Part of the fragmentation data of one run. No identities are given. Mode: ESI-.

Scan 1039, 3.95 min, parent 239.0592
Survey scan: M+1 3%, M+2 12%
| Product m/z | height |
| :-: | :-: |
| 223.028 | 100 |
| 91.022 | 10 |

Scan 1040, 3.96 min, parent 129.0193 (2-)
| Product m/z | height |
| :-: | :-: |
| 85.029 | 100 |
| 129.019 | 19 |
| 107.509 | 3 |
| 96.304 | 3 |
| 69.393 | 3 |
| 54.995 | 3 |
| 74.689 | 3 |
| 111.668 | 3 |
| 53.905 | 2 |
| 68.415 | 2 |
| 60.704 | 2 |
| 59.896 | 2 |
| 50.167 | 2 |

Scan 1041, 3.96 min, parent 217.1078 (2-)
| Product m/z | height |
| :-: | :-: |
| 131.035 | 100 |
| 137.024 | 51 |
| 217.108 | 49 |
| 159.067 | 8 |
| 96.960 | 8 |
| 91.633 | 8 |
| 87.045 | 7 |
| 105.257 | 6 |
| 79.623 | 5 |
| 127.958 | 5 |
| 166.706 | 5 |
| 210.055 | 4 |
| 119.348 | 4 |
| 206.849 | 4 |
| 54.629 | 4 |
| 188.356 | 4 |
| 160.787 | 4 |
| 72.976 | 4 |

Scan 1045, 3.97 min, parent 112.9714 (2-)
| Product m/z | height |
| :-: | :-: |
| 112.972 | 100 |
| 68.995 | 11 |
| 81.953 | 9 |
| 97.948 | 2 |
| 97.357 | 1 |
| 125.108 | 1 |
| 66.724 | 1 |
| 130.520 | 1 |
| 81.502 | 1 |
| 51.863 | 1 |
| 73.480 | 1 |
| 97.678 | 1 |
| 83.533 | 1 |
| 79.871 | 1 |
| 62.036 | 1 |
| 90.802 | 1 |
| 53.490 | 1 |
| 62.350 | 1 |

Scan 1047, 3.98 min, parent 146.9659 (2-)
| Product m/z | height |
| :-: | :-: |
| 61.988 | 100 |
| 146.966 | 2 |

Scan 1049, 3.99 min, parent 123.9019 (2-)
| Product m/z | height |
| :-: | :-: |
| 123.902 | 100 |
| 121.713 | 1 |
| 86.749 | 1 |
| 104.341 | 1 |
| 118.943 | 1 |
| 106.478 | 1 |
| 66.895 | 1 |
| 68.522 | 1 |

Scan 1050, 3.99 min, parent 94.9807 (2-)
| Product m/z | height |
| :-: | :-: |
| 94.981 | 100 |
| 79.957 | 25 |
| 90.373 | 1 |
| 101.249 | 1 |
| 106.340 | 1 |
| 91.938 | 1 |
| 75.473 | 1 |
| 52.891 | 1 |
| 60.685 | 1 |
| 55.142 | 1 |
| 54.775 | 1 |
| 58.955 | 1 |
| 55.977 | 1 |

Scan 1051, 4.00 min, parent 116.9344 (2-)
| Product m/z | height |
| :-: | :-: |
| 116.934 | 100 |
| 99.926 | 67 |
| 73.029 | 6 |
| 85.344 | 4 |

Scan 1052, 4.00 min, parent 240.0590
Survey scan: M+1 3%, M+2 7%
| Product m/z | height |
| :-: | :-: |
| 224.028 | 100 |
| 91.022 | 9 |
| 223.028 | 6 |
| 92.022 | 2 |

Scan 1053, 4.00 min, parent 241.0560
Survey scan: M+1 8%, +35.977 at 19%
| Product m/z | height |
| :-: | :-: |
| 225.025 | 100 |
| 91.022 | 6 |

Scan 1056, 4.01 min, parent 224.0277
| Product m/z | height |
| :-: | :-: |
| 224.028 | 100 |
| 71.932 | 2 |
| 216.088 | 2 |
| 160.823 | 2 |
| 208.131 | 2 |
| 185.057 | 1 |
| 154.898 | 1 |

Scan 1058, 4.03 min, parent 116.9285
| Product m/z | height |
| :-: | :-: |
| 116.929 | 100 |
| 99.926 | 9 |

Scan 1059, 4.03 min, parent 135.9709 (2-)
| Product m/z | height |
| :-: | :-: |
| 135.971 | 100 |
| 80.965 | 8 |
| 109.942 | 4 |
| 105.960 | 2 |
| 96.926 | 1 |
| 79.957 | 1 |
| 67.267 | 1 |
| 138.954 | 1 |

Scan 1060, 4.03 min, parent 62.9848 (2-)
| Product m/z | height |
| :-: | :-: |
| 62.985 | 100 |
| 62.992 | 34 |

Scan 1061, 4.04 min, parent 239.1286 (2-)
| Product m/z | height |
| :-: | :-: |
| 223.028 | 100 |
| 195.139 | 21 |
| 91.022 | 10 |
| 154.064 | 8 |
| 167.144 | 3 |

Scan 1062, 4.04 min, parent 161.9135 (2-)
| Product m/z | height |
| :-: | :-: |
| 115.921 | 100 |
| 161.914 | 40 |
| 61.988 | 5 |

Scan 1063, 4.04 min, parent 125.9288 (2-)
| Product m/z | height |
| :-: | :-: |
| 125.929 | 100 |
| 87.568 | 1 |
| 114.222 | 1 |
| 101.065 | 1 |
| 80.896 | 1 |
| 119.748 | 1 |
| 129.794 | 1 |
| 96.820 | 1 |
| 53.525 | 1 |
| 76.516 | 1 |
| 51.829 | 1 |
| 57.300 | 1 |

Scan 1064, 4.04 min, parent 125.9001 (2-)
| Product m/z | height |
| :-: | :-: |
| 125.900 | 100 |
| 118.603 | 2 |
| 132.132 | 1 |
| 142.517 | 1 |
| 115.898 | 1 |
| 138.370 | 1 |
| 110.781 | 1 |
| 113.907 | 1 |
| 114.809 | 1 |
| 72.487 | 1 |
| 97.601 | 1 |
| 57.951 | 1 |
| 86.304 | 1 |
| 62.397 | 1 |
| 78.555 | 1 |
| 141.469 | 1 |
| 67.082 | 1 |
| 106.247 | 1 |

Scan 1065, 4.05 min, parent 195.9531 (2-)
| Product m/z | height |
| :-: | :-: |
| 110.976 | 100 |
| 61.988 | 10 |
| 91.634 | 3 |
| 143.177 | 2 |
| 184.405 | 2 |
| 178.885 | 2 |
| 88.223 | 2 |
| 89.426 | 2 |
| 69.452 | 2 |
| 85.088 | 2 |

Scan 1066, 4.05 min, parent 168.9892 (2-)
| Product m/z | height |
| :-: | :-: |
| 125.097 | 100 |
| 168.989 | 26 |

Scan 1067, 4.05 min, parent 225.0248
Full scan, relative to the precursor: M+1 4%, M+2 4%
| Product m/z | height |
| :-: | :-: |
| 225.025 | 100 |
| 181.160 | 4 |
| 164.850 | 4 |
| 69.071 | 3 |

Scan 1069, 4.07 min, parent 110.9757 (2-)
| Product m/z | height |
| :-: | :-: |
| 110.976 | 100 |
| 79.957 | 9 |
| 95.952 | 2 |
| 80.965 | 1 |

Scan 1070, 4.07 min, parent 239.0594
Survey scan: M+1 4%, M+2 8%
| Product m/z | height |
| :-: | :-: |
| 223.028 | 100 |
| 195.139 | 60 |
| 154.064 | 23 |
| 91.022 | 9 |
| 167.144 | 8 |
| 101.061 | 3 |
| 111.082 | 2 |

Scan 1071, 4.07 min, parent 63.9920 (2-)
| Product m/z | height |
| :-: | :-: |
| 63.992 | 100 |

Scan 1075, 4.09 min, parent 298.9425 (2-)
| Product m/z | height |
| :-: | :-: |
| 298.943 | 100 |
| 156.097 | 9 |
| 84.051 | 9 |
| 258.137 | 9 |
| 240.376 | 9 |
| 310.545 | 9 |
| 303.504 | 8 |
| 250.285 | 8 |
| 91.844 | 8 |
| 103.135 | 8 |
| 73.768 | 8 |
| 56.963 | 7 |
| 74.270 | 7 |
| 63.441 | 7 |
| 101.080 | 7 |
| 67.176 | 7 |
| 73.230 | 7 |
| 63.549 | 7 |

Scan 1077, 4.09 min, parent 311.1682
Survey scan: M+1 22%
| Product m/z | height |
| :-: | :-: |
| 311.169 | 100 |
| 269.850 | 4 |
| 225.180 | 3 |
| 90.050 | 3 |
| 61.094 | 2 |

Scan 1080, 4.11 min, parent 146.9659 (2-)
| Product m/z | height |
| :-: | :-: |
| 61.988 | 100 |
| 146.966 | 2 |

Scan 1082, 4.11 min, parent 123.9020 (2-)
| Product m/z | height |
| :-: | :-: |
| 123.902 | 100 |
| 136.191 | 1 |
| 142.499 | 1 |
| 73.096 | 1 |
| 141.600 | 1 |
| 120.314 | 1 |
| 61.694 | 1 |
| 56.192 | 1 |
| 53.391 | 1 |
| 50.814 | 1 |
| 50.294 | 1 |

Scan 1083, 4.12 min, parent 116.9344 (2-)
| Product m/z | height |
| :-: | :-: |
| 116.934 | 100 |
| 99.926 | 51 |

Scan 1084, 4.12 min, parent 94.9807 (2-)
| Product m/z | height |
| :-: | :-: |
| 94.981 | 100 |
| 79.957 | 26 |
| 54.947 | 1 |
| 99.129 | 1 |
| 60.840 | 1 |
| 52.269 | 1 |
| 56.775 | 1 |
| 68.010 | 1 |
| 72.258 | 1 |
| 52.094 | 1 |

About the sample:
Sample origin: Mus musculus
MS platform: Thermo Exactive Plus Orbitrap
Preparation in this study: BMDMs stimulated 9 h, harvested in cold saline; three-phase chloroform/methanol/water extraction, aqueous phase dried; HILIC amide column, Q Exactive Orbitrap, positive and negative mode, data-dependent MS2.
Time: 9 h
Treatment: LPS
Method: HILIC, negative mode
Genotype: wild type
Material: bone marrow-derived macrophages
Study: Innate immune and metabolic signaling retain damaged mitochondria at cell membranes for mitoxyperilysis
